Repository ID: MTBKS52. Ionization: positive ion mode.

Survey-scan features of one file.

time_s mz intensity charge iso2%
965 808.563 1.8e1 - -
966 144.987 6.4e1 - -
966 538.540 5.4e1 - -
966 638.660 5.0e1 - -
966 646.630 4.4e1 - -
966 546.515 3.8e1 - -
966 141.968 3.7e1 - -
966 597.618 2.4e1 - -
966 657.616 1.9e1 - -
966 112.088 1.7e1 - -
966 604.585 6.0e1 - -
966 624.654 5.2e1 - -
966 676.682 3.9e1 - -
966 704.709 3.0e1 - -
966 528.556 2.6e1 - -
966 650.932 2.2e1 2 -
966 667.466 1.9e1 - -
966 579.287 1.7e1 - -
967 576.560 5.4e1 - -
967 583.602 3.1e1 - -
967 586.542 2.7e1 - -
967 113.016 2.4e1 - -
967 700.683 2.3e1 - -
967 217.114 1.6e1 - -
967 552.557 7.1e1 1 -
967 594.593 6.7e1 - -
967 628.409 5.0e1 - -
967 582.604 4.8e1 - -
967 610.623 4.7e1 - -
967 540.550 4.4e1 - -
967 567.575 3.5e1 - -
967 663.461 2.8e1 - -
967 589.539 2.8e1 - -
967 371.280 2.3e1 - -
967 484.496 2.2e1 - -
968 662.664 5.1e1 - -
968 650.676 4.2e1 - -
968 648.640 4.2e1 - -
968 581.579 4.1e1 - -
968 658.626 3.4e1 - -
